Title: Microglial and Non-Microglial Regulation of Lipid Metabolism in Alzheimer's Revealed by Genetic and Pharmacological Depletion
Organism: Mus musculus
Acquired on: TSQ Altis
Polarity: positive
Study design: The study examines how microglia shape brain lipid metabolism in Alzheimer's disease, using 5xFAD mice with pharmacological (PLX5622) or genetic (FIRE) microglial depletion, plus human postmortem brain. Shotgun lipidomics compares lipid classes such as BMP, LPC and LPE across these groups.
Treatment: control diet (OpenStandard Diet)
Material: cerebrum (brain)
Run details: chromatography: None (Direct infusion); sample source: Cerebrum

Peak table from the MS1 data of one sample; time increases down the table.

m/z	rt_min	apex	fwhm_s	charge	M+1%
957.3	9.24	2.3e5	10	-	-
978.5	9.24	2.3e5	42	-	-
931.3	9.24	2.2e5	16	-	-
557.3	9.24	1.9e5	17	-	-
485.3	9.26	2.5e5	36	-	-
641.2	9.26	2.3e5	149	-	-
604.3	9.26	2.2e5	17	-	-
918.5	9.28	2.4e5	16	-	-
686.7	9.28	2.1e5	26	-	-
988.7	9.31	2.5e5	143	-	-
992.6	9.31	2.5e5	209	-	-
851.4	9.31	2.4e5	13	-	-
953.2	9.31	2.2e5	145	-	-
568.4	9.31	2.1e5	35	-	-
360.2	9.31	2.1e5	60	-	-
998.5	9.31	2.0e5	16	-	-
656.5	9.31	2.0e5	22	-	-
585.2	9.31	1.9e5	23	-	-
619.9	9.31	1.8e5	13	-	-
440.3	9.31	1.8e5	22	-	-
469.2	9.33	2.4e5	60	-	-
937.8	9.33	2.3e5	21	-	-
663.4	9.33	2.2e5	9	-	-
924.2	9.33	2.2e5	23	-	-
613.4	9.33	2.1e5	7	-	-
606.4	9.33	2.1e5	159	-	-
950.7	9.33	2.1e5	16	-	-
534.3	9.33	1.9e5	18	-	-
588.4	9.33	1.9e5	13	-	-
665.1	9.33	1.8e5	25	-	-
906.7	9.35	2.4e5	17	-	-
685.5	9.35	2.2e5	31	-	-
960.4	9.35	2.1e5	18	-	-
418.2	9.35	1.6e5	30	-	-
424.3	9.35	1.6e5	9	-	-
972.6	9.39	2.5e5	16	-	-
399.2	9.39	2.5e5	60	-	-
981.1	9.39	2.4e5	26	-	-
589.3	9.39	2.4e5	180	-	-
648.6	9.41	2.5e5	150	-	-
953.6	9.41	2.1e5	18	-	-
904.6	9.41	2.1e5	13	-	-
935.6	9.41	2.0e5	10	-	-
973.3	9.44	2.4e5	13	-	-
472.3	9.44	2.3e5	55	-	-
617.5	9.44	2.3e5	35	-	-
415.2	9.44	2.2e5	60	-	-
917.0	9.44	2.0e5	9	-	-
650.5	9.44	2.0e5	9	-	-
570.4	9.46	2.5e5	42	-	-
634.5	9.46	2.4e5	29	-	-
678.0	9.46	2.1e5	21	-	-
987.3	9.46	2.1e5	20	-	-
940.9	9.48	2.5e5	34	-	-
981.9	9.48	1.9e5	7	-	-
995.3	9.50	2.3e5	27	-	-
955.2	9.50	2.1e5	20	-	-
973.8	9.50	2.0e5	13	1	97
666.0	9.50	1.7e5	14	-	-
452.1	9.50	1.5e5	16	-	-
912.4	9.52	2.6e5	29	-	-
394.2	9.52	2.5e5	59	-	-
636.2	9.52	2.0e5	14	-	-
564.4	9.52	1.9e5	25	-	-
608.4	9.52	1.7e5	12	-	-
458.2	9.52	1.5e5	25	-	-
976.8	9.54	2.5e5	22	-	-
400.2	9.54	2.1e5	43	-	-
987.6	9.54	2.1e5	9	-	-
989.2	9.54	2.0e5	27	-	-
450.2	9.54	1.9e5	22	-	-
718.0	9.57	2.4e5	9	-	-
952.2	9.57	2.4e5	14	1	94
958.6	9.57	2.3e5	33	-	-
957.8	9.57	2.3e5	20	-	-
932.3	9.57	2.2e5	14	-	-
956.8	9.57	2.2e5	23	-	-
875.4	9.57	2.0e5	16	-	-
640.4	9.57	2.0e5	26	-	-
561.0	9.57	2.0e5	8	-	-
499.2	9.57	1.8e5	36	-	-
406.2	9.57	1.6e5	27	-	-
938.8	9.59	2.5e5	31	-	-
941.6	9.59	2.4e5	38	-	-
939.7	9.59	2.4e5	180	-	-
993.5	9.59	2.3e5	34	-	-
982.5	9.59	2.3e5	10	-	-
874.9	9.59	2.3e5	10	-	-
985.7	9.59	2.2e5	21	-	-
448.3	9.59	1.9e5	57	-	-
949.4	9.59	1.9e5	8	-	-
895.0	9.61	2.5e5	20	-	-
388.2	9.61	2.4e5	57	-	-
927.2	9.61	2.2e5	14	-	-
943.2	9.61	2.2e5	9	-	-
920.0	9.61	2.1e5	9	-	-
935.2	9.61	2.1e5	22	-	-
996.3	9.63	2.5e5	12	-	-
994.8	9.63	2.5e5	8	-	-
986.6	9.63	2.3e5	29	-	-
689.9	9.63	2.3e5	13	-	-
460.3	9.63	2.2e5	49	-	-
577.4	9.63	2.1e5	9	-	-
660.5	9.63	2.0e5	12	-	-
643.5	9.63	2.0e5	34	-	-
977.2	9.65	2.3e5	16	-	-
965.8	9.65	2.1e5	13	-	-
635.4	9.65	2.0e5	22	-	-
966.3	9.67	2.4e5	20	1	92
968.8	9.67	2.4e5	16	-	-
975.8	9.67	2.3e5	34	-	-
539.3	9.67	2.3e5	160	-	-
980.9	9.67	2.3e5	9	-	-
520.3	9.67	2.1e5	185	-	-
686.4	9.67	2.1e5	29	-	-
935.7	9.67	2.0e5	12	-	-
518.4	9.67	1.9e5	10	-	-
584.2	9.67	1.9e5	13	-	-
866.0	9.67	1.8e5	13	-	-
966.6	9.70	2.5e5	33	-	-
719.0	9.70	2.3e5	12	-	-
985.3	9.70	2.2e5	12	-	-
513.2	9.70	2.1e5	39	-	-
454.3	9.70	2.0e5	43	-	-
618.4	9.70	1.9e5	14	-	-
992.2	9.70	1.9e5	7	-	-
947.3	9.70	1.8e5	13	-	-
357.1	9.72	2.6e5	60	-	-
937.8	9.74	2.2e5	18	-	-
961.3	9.74	2.1e5	9	-	-
576.5	9.74	2.0e5	22	-	-
981.4	9.74	2.0e5	17	-	-
980.3	9.74	1.9e5	10	-	-
616.0	9.74	1.9e5	22	-	-
492.3	9.76	2.4e5	60	-	-
455.2	9.76	2.3e5	60	-	-
522.3	9.76	2.1e5	26	-	-
557.3	9.76	2.0e5	17	-	-
556.4	9.76	1.7e5	8	-	-
934.3	9.78	2.6e5	25	-	-
483.2	9.78	2.5e5	59	-	-
488.3	9.78	2.5e5	60	-	-
611.5	9.78	2.5e5	171	-	-
926.7	9.78	2.4e5	22	-	-
942.7	9.78	2.4e5	23	-	-
630.5	9.78	2.4e5	33	-	-
910.4	9.78	2.2e5	14	-	-
495.3	9.78	1.9e5	16	-	-
959.7	9.80	2.4e5	157	-	-
936.3	9.80	2.3e5	155	-	-
601.8	9.80	2.2e5	12	-	-
955.5	9.80	2.0e5	154	-	-
990.0	9.80	1.9e5	144	-	-
656.3	9.80	1.8e5	10	-	-
410.2	9.83	2.5e5	60	-	-
429.2	9.83	2.5e5	60	-	-
396.2	9.83	1.8e5	9	-	-
648.5	9.85	2.5e5	156	-	-
995.9	9.85	2.3e5	14	-	-
946.9	9.85	2.0e5	9	-	-
404.2	9.85	1.7e5	18	-	-
524.2	9.85	1.7e5	22	-	-
587.1	9.87	2.4e5	8	-	-
392.2	9.87	2.2e5	60	-	-
968.4	9.87	2.1e5	14	-	-
997.6	9.89	2.4e5	46	-	-
612.4	9.89	2.2e5	143	-	-
385.1	9.89	2.2e5	60	-	-
401.2	9.89	2.2e5	60	-	-
643.3	9.89	2.0e5	13	-	-
616.7	9.89	1.8e5	130	-	-
540.3	9.89	1.7e5	8	-	-
584.5	9.89	1.7e5	10	-	-
440.3	9.89	1.6e5	33	-	-
987.2	9.91	2.4e5	193	-	-
949.7	9.91	2.2e5	20	-	-
450.2	9.91	2.1e5	8	-	-
649.1	9.91	2.0e5	133	-	-
577.3	9.91	1.9e5	12	-	-
919.7	9.93	2.4e5	159	-	-
438.2	9.93	2.1e5	59	-	-
635.4	9.93	1.8e5	131	-	-
928.8	9.96	2.5e5	128	-	-
634.1	9.96	2.2e5	157	-	-
870.1	9.96	2.1e5	145	-	-
703.2	9.96	2.1e5	23	-	-
902.1	9.96	1.9e5	151	-	-
586.3	9.96	1.7e5	141	-	-
390.2	9.96	1.6e5	27	-	-
937.4	9.98	2.3e5	166	-	-
941.8	9.98	2.3e5	137	-	-
935.4	9.98	2.3e5	141	-	-
475.2	9.98	2.2e5	60	-	-
957.2	9.98	2.2e5	141	-	-
587.3	9.98	2.1e5	153	-	-
460.2	9.98	1.6e5	5	-	-
602.1	10.00	2.4e5	139	-	-
979.5	10.00	2.4e5	150	1	94
660.3	10.00	2.2e5	143	-	-
999.4	10.00	1.7e5	126	-	-
